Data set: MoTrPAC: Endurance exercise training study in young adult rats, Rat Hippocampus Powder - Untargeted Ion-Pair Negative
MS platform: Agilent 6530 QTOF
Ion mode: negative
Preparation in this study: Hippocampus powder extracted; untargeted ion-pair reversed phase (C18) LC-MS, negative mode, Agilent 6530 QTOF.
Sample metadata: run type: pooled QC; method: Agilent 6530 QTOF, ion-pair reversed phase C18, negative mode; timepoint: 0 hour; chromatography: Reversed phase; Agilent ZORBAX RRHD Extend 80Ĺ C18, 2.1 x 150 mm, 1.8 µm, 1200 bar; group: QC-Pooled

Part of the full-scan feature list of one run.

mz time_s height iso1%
551.325 832 1.4e3 -
862.067 832 1.4e3 -
486.876 833 3.3e3 -
675.022 833 2.1e3 -
838.062 833 2.0e3 -
826.052 833 1.8e3 -
760.052 833 1.7e3 -
514.362 833 1.6e3 -
770.045 833 1.6e3 -
881.066 833 1.5e3 -
729.030 834 2.0e3 -
953.052 834 1.8e3 -
720.038 834 1.7e3 -
474.980 834 1.7e3 -
726.034 834 1.5e3 -
1039.032 834 1.4e3 -
744.030 835 1.3e3 -
649.011 836 1.5e3 -
1163.044 836 1.2e3 -
665.020 837 2.0e3 -
681.014 837 1.5e3 -
693.020 837 1.4e3 -
851.058 837 1.4e3 -
846.055 837 1.2e3 -
725.024 838 2.0e3 -
748.055 838 1.7e3 -
1185.056 838 1.5e3 -
826.039 838 1.5e3 -
852.049 838 1.5e3 -
1039.044 838 1.4e3 -
743.035 838 1.3e3 -
411.250 839 5.4e3 -
468.255 839 2.4e3 -
401.337 839 2.2e3 -
402.297 839 1.8e3 -
1051.050 839 1.5e3 -
820.052 839 1.3e3 -
800.052 839 1.3e3 -
593.018 839 1.3e3 -
472.259 840 2.4e3 -
1113.060 840 1.9e3 -
1173.054 840 1.9e3 -
1041.041 840 1.6e3 -
815.038 840 1.6e3 -
973.035 840 1.3e3 -
1149.055 841 2.0e3 -
1085.057 841 1.8e3 -
1068.057 841 1.2e3 -
1038.025 842 2.2e3 -
280.157 842 1.8e3 -
1073.045 842 1.6e3 -
1009.032 842 1.3e3 -
1023.033 842 1.3e3 -
951.038 842 1.2e3 85
1119.048 843 1.9e3 -
1159.055 843 1.9e3 -
1053.047 843 1.7e3 -
1091.053 843 1.5e3 97
1011.040 843 1.5e3 -
131.945 843 1.5e3 -
727.023 843 1.4e3 -
486.261 843 1.4e3 -
812.024 843 1.3e3 -
513.994 843 1.3e3 -
996.740 844 5.3e3 -
1166.694 844 4.3e3 -
1195.058 844 2.2e3 -
1139.054 844 2.1e3 -
1129.051 844 2.1e3 -
1165.051 844 1.9e3 -
1111.051 844 1.9e3 77
1065.042 844 1.9e3 -
1150.060 844 1.9e3 -
1047.041 844 1.8e3 -
1037.038 844 1.7e3 -
997.033 844 1.7e3 -
1185.039 844 1.7e3 -
919.025 844 1.6e3 -
1031.053 844 1.5e3 75
879.045 844 1.5e3 -
1000.056 844 1.5e3 -
1025.049 844 1.5e3 -
1190.069 844 1.5e3 -
1138.050 844 1.4e3 -
1015.039 844 1.4e3 -
1040.049 844 1.4e3 -
1192.078 844 1.4e3 -
1108.061 844 1.3e3 -
573.313 844 1.3e3 -
1081.717 845 5.1e3 -
467.286 845 3.0e3 -
1179.057 845 2.3e3 48
1161.056 845 2.1e3 72
1143.050 845 2.0e3 70
1131.059 845 1.9e3 -
1183.055 845 1.9e3 -
1081.050 845 1.9e3 -
1187.054 845 1.8e3 67
1178.061 845 1.6e3 -
115.921 845 1.5e3 -
1049.043 845 1.4e3 -
1021.037 845 1.4e3 -
1007.042 845 1.3e3 -
391.288 846 3.2e3 -
484.277 846 2.8e3 -
953.041 846 2.5e3 64
390.000 846 2.2e3 -
1167.060 846 2.1e3 -
1197.057 846 2.1e3 -
1103.052 846 2.1e3 -
1079.037 846 1.9e3 -
1088.062 846 1.8e3 -
1101.051 846 1.8e3 -
1057.039 846 1.8e3 -
1043.043 846 1.7e3 -
1077.047 846 1.6e3 71
1154.062 846 1.6e3 -
496.313 846 1.6e3 -
1124.064 846 1.5e3 -
1029.044 846 1.4e3 -
1062.059 846 1.4e3 -
1158.062 846 1.3e3 -
987.034 846 1.2e3 -
1141.031 847 2.2e3 -
911.733 848 5.0e3 -
1037.990 848 3.0e3 80
1125.006 848 2.3e3 -
953.005 848 2.1e3 -
1157.023 848 2.1e3 -
1021.007 848 1.7e3 -
1002.995 848 1.6e3 -
991.004 848 1.6e3 -
957.006 848 1.6e3 -
1172.034 848 1.5e3 -
963.000 848 1.5e3 -
960.997 848 1.3e3 -
919.009 848 1.3e3 -
1182.071 849 2.3e3 -
985.036 849 1.4e3 -
826.758 850 5.4e3 -
1197.013 850 2.5e3 -
1179.016 850 2.4e3 -
1087.014 850 2.2e3 -
132.919 850 2.2e3 -
1077.008 850 2.1e3 -
1097.012 850 1.9e3 -
1189.016 850 1.9e3 -
1113.013 850 1.9e3 -
1156.033 850 1.8e3 -
1107.012 850 1.8e3 -
955.002 850 1.7e3 -
1192.026 850 1.6e3 -
1138.026 850 1.5e3 -
960.019 850 1.5e3 -
995.014 850 1.3e3 -
996.708 851 5.0e3 -
656.809 851 4.9e3 -
391.277 851 3.3e3 -
1169.019 851 2.3e3 -
1181.020 851 2.2e3 -
1185.017 851 2.2e3 -
1183.006 851 2.1e3 -
1089.005 851 2.0e3 -
1124.019 851 2.0e3 -
1063.013 851 1.8e3 -
1104.028 851 1.7e3 -
1100.017 851 1.7e3 -
944.992 851 1.6e3 -
1014.008 851 1.5e3 -
542.301 851 1.4e3 -
993.004 851 1.4e3 -
949.005 851 1.4e3 -
994.053 851 1.2e3 -
486.858 852 3.8e3 -
389.985 852 2.6e3 -
1122.986 852 2.6e3 -
1161.002 852 2.2e3 -
1147.013 852 2.2e3 -
1105.009 852 2.2e3 -
1195.018 852 2.2e3 -
1153.016 852 2.1e3 94
1176.026 852 2.1e3 -
1092.025 852 1.9e3 -
1054.024 852 1.9e3 -
1051.009 852 1.9e3 -
1119.021 852 1.8e3 -
1152.029 852 1.7e3 -
1009.001 852 1.6e3 96
954.021 852 1.5e3 -
1022.016 852 1.5e3 -
1032.026 852 1.5e3 -
1001.001 852 1.5e3 -
305.012 852 1.2e3 -
389.296 853 4.6e3 31
1193.020 853 2.4e3 -
1115.002 853 2.4e3 -
1139.017 853 2.4e3 -
1095.009 853 2.3e3 74
1079.009 853 2.3e3 -
1129.016 853 2.2e3 -
1055.006 853 2.0e3 -
1024.016 853 1.9e3 72
1141.001 853 1.9e3 -
1057.003 853 1.9e3 -
1174.029 853 1.5e3 -
1078.023 853 1.5e3 -
1017.007 853 1.4e3 -
979.009 853 1.4e3 -
686.182 853 1.4e3 -
999.008 853 1.4e3 -
1039.192 853 1.4e3 -
986.016 853 1.4e3 -
402.283 853 1.3e3 -
1155.013 854 2.7e3 76
472.247 854 2.6e3 -
1182.013 854 2.6e3 -
496.291 854 2.3e3 -
1062.018 854 2.0e3 -
1085.009 854 2.0e3 -
1168.025 854 2.0e3 -
1108.021 854 1.9e3 99
1048.027 854 1.9e3 -
1186.021 854 1.9e3 -
1031.005 854 1.9e3 100
1014.996 854 1.7e3 -
1184.027 854 1.7e3 -
1012.016 854 1.6e3 -
546.245 854 1.5e3 -
976.013 854 1.5e3 -
927.001 854 1.4e3 -
986.999 854 1.3e3 -
739.363 855 3.2e3 -
1143.000 855 2.6e3 -
1162.013 855 2.4e3 -
1170.016 855 2.3e3 107
1149.009 855 2.2e3 -
1121.006 855 2.1e3 -
1072.999 855 1.9e3 -
1126.023 855 1.8e3 -
1099.007 855 1.8e3 -
1080.992 855 1.7e3 -
988.000 855 1.7e3 81
972.002 855 1.6e3 -
922.020 855 1.3e3 -
741.774 856 5.8e3 -
1166.640 856 4.3e3 -
571.828 856 4.2e3 -
471.986 856 2.5e3 -
494.267 856 2.5e3 -
1118.012 856 2.3e3 -
1139.002 856 2.2e3 -
1008.985 856 2.2e3 -
1092.998 856 2.2e3 -
1175.015 856 2.2e3 -
1150.991 856 2.2e3 -
1040.999 856 2.2e3 -
1044.990 856 2.1e3 -
1124.014 856 2.1e3 -
1144.998 856 2.0e3 -
1016.006 856 2.0e3 -
1113.004 856 2.0e3 -
1096.007 856 1.9e3 -
1000.004 856 1.8e3 -
1029.006 856 1.7e3 -
1052.012 856 1.7e3 -
932.003 856 1.7e3 -
1006.008 856 1.7e3 -
640.377 856 1.6e3 -
599.319 856 1.6e3 -
1006.993 856 1.5e3 -
401.883 857 4.5e3 -
327.182 857 4.4e3 -
484.255 857 4.3e3 -
434.268 857 2.6e3 -
952.994 857 2.6e3 59
1146.991 857 2.4e3 -
1090.992 857 2.3e3 -
1152.010 857 2.3e3 -
1196.023 857 2.3e3 -
1068.012 857 2.2e3 -
1152.997 857 2.1e3 -
1116.991 857 2.1e3 -
1192.013 857 2.1e3 -
1064.010 857 2.1e3 91
1040.002 857 2.0e3 -
1154.996 857 2.0e3 -
1163.001 857 2.0e3 -
1042.994 857 1.9e3 -
469.008 857 1.9e3 -
1126.991 857 1.9e3 -
1083.010 857 1.8e3 98
1019.002 857 1.8e3 -
1062.993 857 1.7e3 -
1022.996 857 1.7e3 -
387.009 857 1.6e3 -
938.990 857 1.6e3 -
603.343 857 1.5e3 -
542.292 857 1.4e3 -
956.013 857 1.4e3 -
972.980 857 1.3e3 -
929.987 857 1.2e3 -
570.300 857 1.2e3 -
130.940 858 5.7e3 -
826.748 858 5.0e3 -
389.290 858 4.2e3 -
231.933 858 2.8e3 -
468.264 858 2.8e3 -
1173.007 858 2.4e3 -
1130.005 858 2.2e3 99
1126.011 858 2.0e3 -
1100.996 858 2.0e3 -
316.907 858 2.0e3 -
598.323 858 2.0e3 -
1013.996 858 2.0e3 -
995.991 858 1.9e3 76
1122.006 858 1.9e3 -
868.027 858 1.8e3 -
540.352 858 1.8e3 -
1070.000 858 1.7e3 -
1026.998 858 1.7e3 -
968.009 858 1.7e3 -
977.996 858 1.6e3 -
990.990 858 1.5e3 -
225.176 858 1.3e3 -
1012.995 858 1.3e3 -
942.009 858 1.2e3 -
1120.023 859 2.5e3 -
1106.010 859 2.3e3 -
1112.016 859 2.2e3 -
1194.013 859 2.1e3 -
1074.992 859 2.0e3 -
1044.005 859 2.0e3 -
553.981 859 2.0e3 -
1177.006 859 2.0e3 102
1189.003 859 2.0e3 -
1114.014 859 2.0e3 -
1020.988 859 1.9e3 -
541.371 859 1.9e3 -
1049.004 859 1.8e3 99
975.996 859 1.6e3 -
966.983 859 1.5e3 -
955.999 859 1.5e3 -
1016.983 859 1.4e3 -
1034.003 860 2.2e3 -
1172.026 860 2.2e3 -
1158.018 860 2.1e3 -
1094.014 860 2.0e3 -
1142.024 860 2.0e3 -
1191.017 860 2.0e3 -
1084.992 860 1.9e3 -
1039.001 860 1.8e3 -
1036.006 860 1.8e3 -
1059.002 860 1.7e3 -
970.001 860 1.6e3 92
115.918 860 1.4e3 -
484.262 861 4.9e3 -
1128.012 861 2.2e3 83
1198.025 861 2.2e3 -
1070.012 861 2.1e3 -
1110.023 861 2.1e3 -
435.090 861 2.1e3 -
1168.027 861 2.0e3 -
984.986 861 2.0e3 -
1102.013 861 2.0e3 -
1020.002 861 2.0e3 -
1002.011 861 2.0e3 -
498.282 861 1.9e3 -
1119.006 861 1.8e3 -
1024.996 861 1.7e3 -
1018.010 861 1.7e3 -
1022.015 861 1.5e3 -
1061.008 861 1.4e3 -
1135.005 862 2.4e3 98
1118.025 862 2.4e3 -
1090.016 862 2.2e3 -
1162.029 862 2.2e3 -
1155.014 862 2.1e3 -
1150.022 862 2.1e3 -
750.385 862 2.0e3 -
1183.022 862 2.0e3 -
1036.020 862 1.9e3 99
1107.008 862 1.9e3 110
1026.009 862 1.9e3 -
1054.009 862 1.9e3 -
1012.002 862 1.9e3 -
1042.002 862 1.8e3 -
1106.025 862 1.8e3 -
1032.014 862 1.7e3 -
988.017 862 1.7e3 -
994.987 862 1.7e3 -
1056.019 862 1.6e3 -
520.062 862 1.6e3 -
1018.024 862 1.6e3 -
1085.010 862 1.5e3 -
946.006 862 1.5e3 -
939.003 862 1.4e3 88
859.971 862 1.4e3 -
305.015 862 1.4e3 -
962.002 862 1.4e3 -
774.989 862 1.4e3 -
